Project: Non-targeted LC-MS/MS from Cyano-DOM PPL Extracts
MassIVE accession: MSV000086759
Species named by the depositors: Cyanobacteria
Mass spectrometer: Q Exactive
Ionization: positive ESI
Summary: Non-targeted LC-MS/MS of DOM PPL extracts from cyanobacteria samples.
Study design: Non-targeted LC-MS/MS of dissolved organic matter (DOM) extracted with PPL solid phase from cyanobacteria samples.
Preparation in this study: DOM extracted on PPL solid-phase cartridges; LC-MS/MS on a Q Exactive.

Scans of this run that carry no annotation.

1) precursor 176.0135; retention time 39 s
176.0132, 223; 158.0028, 330; 152.9974, 13; 148.0185, 26; 130.0078, 16; 125.0025, 1000; 106.9922, 502; 97.0079, 152;
78.9971, 57

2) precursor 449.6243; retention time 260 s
243.1518, 77; 221.1385, 217; 199.1252, 181; 177.1121, 502; 155.0991, 153; 146.0938, 81; 133.0859, 1000; 131.0702, 62;
124.0807, 175; 102.0679, 267

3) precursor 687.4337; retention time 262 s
243.1518, 60; 221.1387, 201; 199.1251, 120; 177.1122, 427; 155.0990, 79; 133.0860, 1000; 131.0703, 80; 124.0808, 73;
117.0913, 75; 102.0679, 121

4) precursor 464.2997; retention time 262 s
243.1518, 86; 221.1387, 240; 199.1253, 171; 177.1121, 493; 155.0988, 155; 146.0939, 93; 133.0860, 1000; 131.0702, 65;
124.0808, 191; 102.0679, 231

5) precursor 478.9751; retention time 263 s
243.1519, 82; 221.1385, 216; 199.1251, 151; 177.1121, 488; 155.0990, 144; 146.0938, 82; 133.0859, 1000; 131.0702, 66;
124.0808, 165; 102.0679, 233

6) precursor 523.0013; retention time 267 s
265.1645, 79; 243.1518, 123; 221.1386, 307; 199.1251, 215; 177.1121, 580; 155.0990, 152; 146.0938, 84; 133.0860, 1000;
131.0703, 59; 124.0808, 142

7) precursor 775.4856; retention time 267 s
243.1522, 71; 221.1387, 238; 199.1249, 118; 177.1121, 505; 175.0964, 76; 155.0996, 78; 133.0859, 1000; 131.0703, 95;
124.0806, 76; 117.0910, 87

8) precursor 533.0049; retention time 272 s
516.3668, 210; 515.3584, 277; 277.2164, 168; 221.1380, 269; 177.1120, 513; 175.0964, 112; 165.0906, 131; 133.0859, 1000;
131.0698, 148; 130.1589, 263

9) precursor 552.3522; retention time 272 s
243.1519, 121; 221.1384, 250; 199.1257, 146; 177.1121, 591; 175.0963, 102; 155.0986, 110; 133.0859, 1000; 131.0703, 141;
124.0806, 136; 115.0751, 101

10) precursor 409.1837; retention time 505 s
204.0875, 229; 172.1153, 1000; 130.0686, 14; 128.1434, 26; 116.0530, 802; 89.0422, 47; 72.0808, 12; 59.9904, 166;
57.0701, 445; 55.0545, 50

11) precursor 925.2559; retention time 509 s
517.0792, 560; 516.0837, 33; 515.0800, 133; 332.0108, 52; 313.9998, 35; 174.1109, 38; 173.1188, 40; 172.1154, 1000;
128.1434, 234; 116.0530, 629

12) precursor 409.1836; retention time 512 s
204.0875, 226; 172.1153, 1000; 130.0686, 12; 128.1434, 25; 116.0530, 756; 89.0421, 46; 59.9904, 163; 57.0701, 402;
55.0545, 46

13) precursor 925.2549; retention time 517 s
517.0792, 604; 516.0839, 37; 515.0801, 127; 332.0110, 45; 314.0000, 29; 174.1107, 38; 173.1185, 30; 172.1154, 1000;
128.1434, 241; 116.0530, 591

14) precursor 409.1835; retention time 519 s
204.0876, 227; 172.1154, 1000; 130.0685, 14; 128.1434, 25; 116.0530, 768; 89.0421, 46; 72.0808, 12; 59.9904, 171;
57.0701, 444; 55.0545, 45

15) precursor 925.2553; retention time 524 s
517.0791, 598; 516.0828, 35; 515.0800, 125; 332.0105, 54; 313.9999, 31; 174.1107, 33; 173.1187, 41; 172.1153, 1000;
128.1434, 239; 116.0530, 652

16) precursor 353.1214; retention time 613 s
204.0876, 307; 172.1154, 851; 148.0249, 98; 128.1434, 29; 116.0531, 1000; 89.0422, 56; 88.0217, 162; 59.9904, 146;
57.0701, 314; 55.0545, 47

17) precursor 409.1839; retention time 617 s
204.0876, 213; 172.1154, 1000; 128.1434, 24; 116.0531, 738; 89.0422, 46; 74.0965, 14; 72.0807, 14; 59.9904, 143;
57.0701, 406; 55.0545, 50

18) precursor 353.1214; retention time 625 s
204.0876, 292; 172.1154, 823; 148.0249, 94; 128.1434, 34; 116.0530, 1000; 89.0421, 57; 88.0217, 176; 59.9904, 144;
57.0701, 338; 55.0545, 48

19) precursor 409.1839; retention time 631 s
204.0876, 212; 172.1154, 1000; 128.1433, 18; 116.0530, 716; 89.0422, 38; 74.0965, 17; 72.0809, 17; 59.9904, 130;
57.0701, 380; 55.0545, 38

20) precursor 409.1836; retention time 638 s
204.0876, 217; 172.1153, 1000; 128.1435, 24; 116.0530, 708; 89.0421, 40; 74.0965, 16; 72.0807, 20; 59.9904, 146;
57.0701, 409; 55.0545, 41

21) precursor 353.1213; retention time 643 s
204.0876, 288; 172.1154, 825; 148.0250, 82; 128.1433, 34; 116.0530, 1000; 89.0422, 52; 88.0217, 163; 59.9904, 146;
57.0701, 324; 55.0545, 48

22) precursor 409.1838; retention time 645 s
204.0875, 219; 172.1153, 1000; 128.1437, 18; 116.0530, 703; 89.0600, 15; 89.0422, 41; 72.0809, 18; 59.9904, 127;
57.0701, 394; 55.0545, 44

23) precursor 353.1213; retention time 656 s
204.0876, 282; 172.1154, 879; 148.0249, 97; 116.0530, 1000; 89.0421, 58; 88.0217, 163; 72.0808, 27; 59.9904, 146;
57.0701, 334; 55.0545, 48

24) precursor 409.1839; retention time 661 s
204.0876, 219; 172.1154, 1000; 128.1436, 25; 116.0530, 717; 89.0422, 42; 74.0965, 26; 72.0809, 21; 59.9904, 158;
57.0701, 410; 55.0545, 44

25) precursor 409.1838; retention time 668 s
204.0875, 220; 172.1153, 1000; 128.1430, 27; 116.0530, 732; 89.0422, 45; 74.0965, 25; 72.0807, 16; 59.9904, 142;
57.0701, 428; 55.0545, 43

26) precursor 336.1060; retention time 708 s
313.8934, 125; 295.8831, 123; 290.8778, 1000; 272.8671, 875; 246.8880, 462; 228.8773, 298; 200.8820, 130; 164.9481, 167;
146.9375, 87; 118.9427, 153
